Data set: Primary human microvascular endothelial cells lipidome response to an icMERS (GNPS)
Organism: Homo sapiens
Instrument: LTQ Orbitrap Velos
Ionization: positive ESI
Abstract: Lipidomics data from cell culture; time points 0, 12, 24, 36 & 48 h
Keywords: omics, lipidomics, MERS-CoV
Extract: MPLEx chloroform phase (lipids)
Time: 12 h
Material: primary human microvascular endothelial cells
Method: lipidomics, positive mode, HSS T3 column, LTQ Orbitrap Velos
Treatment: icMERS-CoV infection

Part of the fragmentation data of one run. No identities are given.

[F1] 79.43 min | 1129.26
strong (>30%): 1111.1547 1112.2870
medium (5-30%): 240.3023 370.3430 488.4368 594.9301 805.6124 850.1022 877.8908 961.3773 989.4780 1000.3256 1037.0791 1071.7448 1094.1647 1096.9819 1113.2032
weak (<5%): 573.4595 648.6599 689.4443 705.8387 792.6118 830.1862 876.9159 937.1873 941.9476 965.5540 968.3561 999.1333 1064.7041 1074.4170

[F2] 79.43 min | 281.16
strong (>30%): 149.0224 150.0258 151.0275
medium (5-30%): 94.1245 144.8203 281.1573

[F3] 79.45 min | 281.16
strong (>30%): 206.1170 207.1310
medium (5-30%): 149.1818 150.1057 151.0578 205.1224 245.2918 263.2416 264.3036

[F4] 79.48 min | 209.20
strong (>30%): 149.0570 167.0369 191.1117
medium (5-30%): 139.1080 182.2340 190.2413

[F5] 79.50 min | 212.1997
strong (>30%): 126.1581 152.1408 154.1111 155.1837 194.1373 195.1668
medium (5-30%): 111.1216 121.1069 128.1558 150.1728 171.9721 179.1958 196.1005
weak (<5%): 137.0654 152.9899 171.0561 184.0484

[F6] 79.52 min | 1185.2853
strong (>30%): 1168.4198
medium (5-30%): 1167.5654
weak (<5%): 1132.4053 1169.0759

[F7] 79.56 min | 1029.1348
strong (>30%): 1012.2288
medium (5-30%): 1011.1445

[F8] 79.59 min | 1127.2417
strong (>30%): 1109.2881 1110.2927
medium (5-30%): 674.8589 754.0208 978.8390 1067.2992 1070.1912 1091.3785 1092.2515 1098.4432 1107.3234 1108.6807
weak (<5%): 224.9627 356.3582 411.2938 418.3710 436.5164 578.5394 642.8538 701.9048 867.4494 896.0867 941.9473 954.5395 992.3346 1013.0601 1029.4429 1038.0518 1042.0670 1068.0553 1088.2294 1090.4874 1097.1812

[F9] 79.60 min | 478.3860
strong (>30%): 167.9924 360.8367 419.8507
medium (5-30%): 102.1270 151.9935 224.1398 263.8992 292.6959 304.9026 322.9138
weak (<5%): 91.0406 99.9680 359.0616 441.1356

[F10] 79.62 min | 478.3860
strong (>30%): 460.3548 461.4133
medium (5-30%): 124.0057 168.0177 309.3331 319.9711 321.3773 323.2291 358.3865 377.0586 390.2696 392.1909 408.4389 413.4639 420.7581 421.3732 435.6890 436.7211 443.3493 446.3323 449.4530 462.4520 468.7712 470.4636
weak (<5%): 123.1006 166.1095 249.1339 282.8731 309.9452 325.2916 341.3109 401.1971 403.4147 432.8091 437.3864 452.2937

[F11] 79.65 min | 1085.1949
strong (>30%): 1067.2635 1068.2710
medium (5-30%): 338.3516 353.3206 832.7399 1034.9237 1049.3667 1050.1617 1068.8954
weak (<5%): 300.3259 385.1937 393.2779 473.4203 507.6559 524.4403 528.5967 742.9198 984.3828 1008.2045 1015.3910 1022.0707 1025.2711 1053.3401

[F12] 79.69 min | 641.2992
strong (>30%): 267.2471 624.2584
medium (5-30%): 340.0773 623.0359
weak (<5%): 352.2625 524.9722 581.4294 583.6602

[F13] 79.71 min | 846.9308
strong (>30%): 356.3871 846.9321
medium (5-30%): 184.0726 338.3758
weak (<5%): 300.3229

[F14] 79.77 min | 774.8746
strong (>30%): 774.8753
weak (<5%): 774.3823 774.4449 774.5114 774.5736 774.6396 775.0956 775.1619 775.2274 775.2925

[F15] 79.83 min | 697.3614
strong (>30%): 323.2943 680.1556
medium (5-30%): 305.3648 311.2377 340.0750 580.6348 639.5154 678.5430
weak (<5%): 620.4603 637.7562

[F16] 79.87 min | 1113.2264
strong (>30%): 1095.5187 1096.2830
medium (5-30%): 1094.4391
weak (<5%): 211.0229 605.4145

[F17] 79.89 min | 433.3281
strong (>30%): 85.0970 127.0968 141.0967 148.9422 275.0862 289.0978 293.1380
medium (5-30%): 274.1176 307.1338 320.9036 322.9819 415.4422 416.3849

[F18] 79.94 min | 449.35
strong (>30%): 141.0972 289.1444 290.1933 291.1430 309.2625
medium (5-30%): 143.1826 306.9797 308.2970 391.3872 431.3740 432.4221 433.1099
weak (<5%): 149.1124 150.0342 293.3666 389.2584 413.3832

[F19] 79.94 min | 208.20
strong (>30%): 100.1113 182.1889

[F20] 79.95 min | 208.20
strong (>30%): 149.1022 152.0925 191.0063
medium (5-30%): 138.0590 168.1292 189.7762

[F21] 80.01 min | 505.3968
strong (>30%): 487.5959 488.5703
medium (5-30%): 174.1066 209.1621 251.2540 265.0526 267.2181 295.0936 301.1996 321.3412 329.3184 333.1785 334.3505 345.1742 372.1958 373.2865 376.0223 385.3389 386.1932 392.0851 393.2828 400.2893 427.4180 432.3348 443.3413 445.3866 447.3332 448.4966 449.4850 458.2645 463.2964 486.3064 496.9395
weak (<5%): 233.2599 293.2855 351.3387

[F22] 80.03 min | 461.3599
strong (>30%): 85.0948 99.0391 141.1117 155.0927 289.0921 303.0585 307.2517
medium (5-30%): 149.0444 321.2139
weak (<5%): 83.1178 167.0963 443.3038

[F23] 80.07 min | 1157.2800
strong (>30%): 1139.4736 1140.3140
medium (5-30%): 288.9753 451.2104 482.9384 538.8179 550.5399 577.2062 834.8523 901.1854 980.1920 994.6325 998.8550 1027.4314 1033.1814 1070.0515 1106.3197 1108.2377 1113.8656 1117.2532
weak (<5%): 295.0606 1129.4314

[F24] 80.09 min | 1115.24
strong (>30%): 1098.1777
medium (5-30%): 226.2408 863.6177 1080.1410 1093.3501 1096.5413 1098.8313
weak (<5%): 225.2140 562.6872 603.8814 665.8079 694.6829 709.0286 775.9462 844.8688 849.1135 853.1297 865.4559 869.9468 921.1289 995.4721 1085.8790

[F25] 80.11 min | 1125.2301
strong (>30%): 1090.2882 1107.3723 1108.2397
medium (5-30%): 379.3936 795.8978 928.3948 981.2744 1052.3636 1081.2988 1089.2206 1106.5300
weak (<5%): 295.2936 491.5345 548.8835 672.7633 757.8213 774.9431 785.9503 836.0724 885.8738 936.1198 938.2087 976.9526 1013.2918 1038.2418 1051.2457 1095.3131 1116.5660

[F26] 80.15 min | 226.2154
strong (>30%): 100.1232 141.1576 166.1996 180.1636 181.1595 185.0823 208.1533
medium (5-30%): 123.1180 151.1713 164.1349 167.1743 186.1809
weak (<5%): 54.9426 71.0062 83.1022 108.0532 109.0999 111.0915 137.1407 150.1454 165.1035 210.9529

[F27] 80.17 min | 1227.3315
strong (>30%): 1210.3333

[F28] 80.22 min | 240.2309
strong (>30%): 180.1718 181.1419 182.1168
medium (5-30%): 127.0735 140.1382 164.1997 166.0626 169.1443 170.1897 195.2191 207.2239 224.2191
weak (<5%): 128.0453 138.1384 139.0439 185.1873 199.1983 204.2520 206.2006

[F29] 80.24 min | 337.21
strong (>30%): 319.3708
medium (5-30%): 97.0832 123.0655 125.0610 149.0928 179.1757 181.2117 193.0803 199.1436 211.1757 241.2715 249.2761 257.1721 277.2555 279.1944 320.2464
weak (<5%): 151.1237 155.0973 209.2098 237.2374 239.1580 251.0280 291.2069 301.3474 307.1298

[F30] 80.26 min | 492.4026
strong (>30%): 434.4166 447.3787 474.4612 475.3552
medium (5-30%): 168.1645 175.0930 184.9600 224.0365 259.0503 270.2520 307.3655 310.2416 323.3465 325.2342 348.1204 359.2793 366.8863 376.4247 378.1938 383.3531 389.3061 403.2643 415.3016 429.4330 433.0496 435.4114 438.3491 445.7209 446.5084 448.3719 451.8962 456.4342 460.2523 465.4911 476.0132 483.4420

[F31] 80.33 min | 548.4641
strong (>30%): 490.4672 530.5872 531.6295
medium (5-30%): 133.1078 179.1970 213.8993 268.9325 295.1970 302.2445 304.1554 313.3815 348.2950 369.3393 385.3661 422.2228 436.3204 443.2374 448.3965 460.2632 461.3979 467.2980 471.2745 473.2951 475.4804 478.2073 506.4421 511.5033 539.9041
weak (<5%): 153.1468 264.1726 349.4096 406.2410 420.3217 464.1902 493.3761 532.3738

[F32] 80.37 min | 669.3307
strong (>30%): 652.2814
medium (5-30%): 277.3429 294.7601 340.0913 552.6640 651.1428
weak (<5%): 151.1932 534.9290 606.8582 609.3622 649.8096

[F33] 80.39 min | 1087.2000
strong (>30%): 1069.3169 1070.3495
medium (5-30%): 580.8163 701.5677 800.0096 812.4456 819.1942 821.9302 884.2690 907.9806 1007.5231 1010.3140 1012.1029 1027.0076 1027.7961 1032.8401 1044.6141 1052.3993 1062.2854
weak (<5%): 379.4656 543.4390 568.7863 652.8350 763.0162 775.8717 830.0392 854.9179 935.9267 985.0994 994.6419 1071.0558

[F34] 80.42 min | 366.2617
strong (>30%): 309.1070 322.3381 340.0911 348.3218 349.3459
medium (5-30%): 123.1096 208.1091 252.0033 254.2131 255.1692 279.3418 281.2739 305.2581 306.9626 308.0284 310.7277 355.0520
weak (<5%): 138.0327 159.9802 165.1528 199.1561 210.0268 237.2221 246.2390 256.1453 330.2199

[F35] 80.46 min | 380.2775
strong (>30%): 320.1803 321.2238 362.3315 363.2930
medium (5-30%): 117.0510 189.2388 219.2125 234.2554 245.0913 249.9137 251.2570 263.1243 268.3122 280.9631 319.3499 322.1859 323.1334 338.2594 344.7268 364.3178
weak (<5%): 111.0296 123.1534 226.2699 279.1358 325.0810 335.1712 337.3698 339.7652 353.3571

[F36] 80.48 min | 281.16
strong (>30%): 149.0230 150.0261 151.0278
medium (5-30%): 137.0868 141.1479 241.9861 257.0186 270.1837

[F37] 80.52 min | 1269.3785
strong (>30%): 1252.3760
medium (5-30%): 1251.5851 1252.9829
weak (<5%): 1234.6792

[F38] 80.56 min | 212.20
strong (>30%): 57.9796 152.1765 194.2505 195.2488
medium (5-30%): 88.1221 101.1145 108.0752 114.1146 136.1289 137.1612 148.1121 150.1082 153.1947 169.9785 171.0783
weak (<5%): 115.1097 176.1839 178.1951

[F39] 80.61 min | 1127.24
strong (>30%): 1109.4082 1110.3789
medium (5-30%): 783.9772 868.8025 1092.2993
weak (<5%): 564.7484 566.3253 590.6795 623.6519 650.6916 813.7448 858.1396 870.4666 922.8411 962.0938 1024.2916 1041.8445 1080.9794 1107.4822

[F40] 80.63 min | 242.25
strong (>30%): 101.1207 181.9706 183.0734 184.1308
medium (5-30%): 96.1242 200.0338 201.1016 224.2225 225.1555
weak (<5%): 128.1158 164.1007 199.1384 226.0631
